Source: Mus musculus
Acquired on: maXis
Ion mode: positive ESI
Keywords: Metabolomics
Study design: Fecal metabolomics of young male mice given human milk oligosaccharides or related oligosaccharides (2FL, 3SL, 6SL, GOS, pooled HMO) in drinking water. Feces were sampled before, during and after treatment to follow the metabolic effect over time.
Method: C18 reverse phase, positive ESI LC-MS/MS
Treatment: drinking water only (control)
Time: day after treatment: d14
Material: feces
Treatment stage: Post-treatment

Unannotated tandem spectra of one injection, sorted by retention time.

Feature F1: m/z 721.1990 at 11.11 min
m/z          abundance
-------------------------
117.097      0.01
157.134      0.01
351.749      0.01
373.259      0.01
375.256      0.01
380.771      0.01
389.268      0.01
402.278      0.01
409.288      0.01
431.300      0.01
431.808      0.01
433.299      0.01
438.313      0.01
447.318      0.01
460.328      0.01
467.337      0.01
489.347      0.01
496.355      0.01
505.363      0.01
518.369      0.01
525.386      0.02
563.408      0.01
576.424      0.01
621.454      0.01
679.498      0.01
721.199      1.00

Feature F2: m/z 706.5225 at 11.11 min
m/z          abundance
-------------------------
117.097      0.02
313.214      0.02
322.725      0.01
351.244      0.01
351.752      0.02
371.266      0.02
380.266      0.03
389.272      0.03
409.286      0.02
438.309      0.03
438.812      0.02
447.313      0.03
448.319      0.02
467.329      0.02
467.840      0.02
496.357      0.02
525.379      0.01
621.449      0.02
680.499      0.02
686.838      0.13
687.172      0.09
687.258      0.01
687.510      0.08
687.840      0.02
689.252      0.02
702.181      0.01
702.854      0.02
706.522      1.00

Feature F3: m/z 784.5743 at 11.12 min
m/z          abundance
-------------------------
115.082      0.02
381.255      0.02
395.779      0.02
405.276      0.02
453.315      0.02
453.815      0.02
467.338      0.02
467.829      0.02
526.373      0.02
547.393      0.02
563.412      0.03
613.947      0.02
623.465      0.02
663.726      0.02
687.180      0.02
706.517      0.02
709.500      0.02
720.198      0.02
720.869      0.03
721.201      0.03
735.535      0.08
735.872      0.09
736.208      0.09
736.547      0.08
736.876      0.02
737.208      0.02
737.539      0.02
784.575      1.00

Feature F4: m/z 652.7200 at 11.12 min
m/z          abundance
-------------------------
234.827      0.06
352.227      0.06
373.754      0.07
439.803      0.08
475.827      0.06
482.302      0.07
482.335      0.08
487.362      0.07
493.327      0.08
497.340      0.07
512.340      0.07
518.028      0.06
518.378      0.09
518.890      0.06
526.369      0.06
547.384      0.09
562.397      0.08
565.891      0.06
599.912      0.06
603.444      0.06
620.961      0.06
623.370      0.06
634.202      0.07
642.334      0.08
649.222      0.07
649.448      0.08
650.943      0.06
652.718      1.00

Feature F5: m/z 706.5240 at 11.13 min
m/z          abundance
-------------------------
175.142      0.01
186.135      0.02
350.234      0.02
371.260      0.02
380.269      0.03
389.271      0.02
409.283      0.03
409.790      0.02
438.310      0.02
438.816      0.02
467.328      0.02
467.836      0.02
496.355      0.02
496.861      0.01
497.368      0.01
505.362      0.02
525.377      0.02
525.884      0.01
554.905      0.02
563.405      0.02
621.454      0.02
674.482      0.01
679.503      0.03
686.841      0.06
687.170      0.04
687.506      0.04
687.837      0.02
706.523      1.00

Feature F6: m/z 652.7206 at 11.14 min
m/z          abundance
-------------------------
87.053       0.07
108.091      0.07
117.094      0.08
151.098      0.07
257.146      0.08
331.213      0.06
373.769      0.06
389.239      0.06
395.769      0.06
406.275      0.06
409.302      0.06
425.963      0.06
438.315      0.09
439.296      0.07
439.786      0.07
440.297      0.06
446.282      0.06
454.812      0.06
460.334      0.06
476.857      0.06
482.840      0.07
598.440      0.07
599.454      0.06
613.934      0.06
648.841      0.07
652.720      1.00

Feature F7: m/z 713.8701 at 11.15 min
m/z          abundance
-------------------------
175.144      0.66
342.230      0.40
344.237      0.48
373.260      0.47
380.266      0.43
402.277      0.39
409.289      0.66
431.304      0.83
431.800      0.46
433.302      0.72
438.314      0.73
447.317      0.51
460.325      0.57
461.329      0.55
467.334      1.00
489.344      0.75
489.848      0.40
491.342      0.49
496.357      0.49
518.371      0.72
525.378      0.42
547.891      0.43
678.494      0.56
687.838      0.39
711.005      0.69
711.257      0.76
711.508      0.85
711.757      0.79

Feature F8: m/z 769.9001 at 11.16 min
m/z          abundance
-------------------------
380.271      0.02
389.272      0.02
405.268      0.02
409.285      0.02
417.289      0.02
417.797      0.02
424.287      0.02
446.309      0.02
453.818      0.02
467.340      0.02
482.336      0.02
505.365      0.02
547.394      0.02
562.929      0.02
591.417      0.02
706.188      0.03
720.863      0.10
721.196      0.12
721.456      0.02
721.536      0.11
721.866      0.05
722.197      0.02
722.525      0.03
722.885      0.02
737.544      0.02
753.522      0.02
764.580      0.02
769.900      1.00

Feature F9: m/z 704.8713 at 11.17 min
m/z          abundance
-------------------------
117.099      0.39
157.114      0.36
175.143      0.46
186.133      0.72
322.223      0.38
331.234      0.51
371.260      0.40
380.267      0.76
380.765      0.40
389.273      0.63
409.289      0.81
438.314      0.93
438.816      0.50
447.319      1.00
467.335      0.53
467.839      0.47
496.359      0.80
496.858      0.72
505.360      0.77
506.368      0.50
525.379      0.50
525.883      0.78
554.407      0.49
563.407      0.54
612.444      0.34
622.453      0.44
679.500      0.83
701.853      0.64

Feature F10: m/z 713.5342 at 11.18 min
m/z          abundance
-------------------------
117.098      0.56
186.137      0.39
313.214      0.33
317.209      0.36
371.258      0.35
373.259      0.57
375.257      0.42
400.281      0.32
402.280      0.39
402.779      0.37
403.280      0.40
409.293      0.62
431.306      0.34
431.809      0.38
438.309      0.58
447.320      0.33
460.327      0.63
460.820      0.30
467.333      0.78
505.365      0.34
525.377      0.40
576.418      0.40
663.494      0.38
711.008      1.00
711.258      0.86
711.512      0.59
711.766      0.38
712.008      0.37

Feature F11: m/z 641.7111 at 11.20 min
m/z          abundance
-------------------------
90.987       0.08
99.089       0.09
184.988      0.11
308.214      0.09
315.204      0.10
335.225      0.08
337.724      0.08
349.199      0.08
351.761      0.08
359.737      0.08
372.253      0.08
373.254      0.11
374.758      0.08
379.255      0.11
386.299      0.09
389.262      0.08
401.264      0.08
449.293      0.08
541.370      0.08
562.931      0.08
569.411      0.12
576.427      0.11
584.784      0.08
595.409      0.08
634.473      0.09
638.717      0.08
639.124      0.09
641.715      1.00

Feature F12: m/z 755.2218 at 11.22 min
m/z          abundance
-------------------------
175.142      0.02
306.216      0.02
351.749      0.03
366.242      0.03
396.274      0.02
429.299      0.02
431.302      0.02
438.311      0.03
482.344      0.02
482.840      0.02
496.852      0.02
540.389      0.02
593.422      0.03
686.841      0.02
687.504      0.02
705.812      0.02
706.185      0.14
706.524      0.22
706.856      0.28
707.190      0.07
707.524      0.06
707.854      0.02
708.177      0.02
709.501      0.02
720.866      0.03
735.544      0.02
735.867      0.05
755.222      1.00
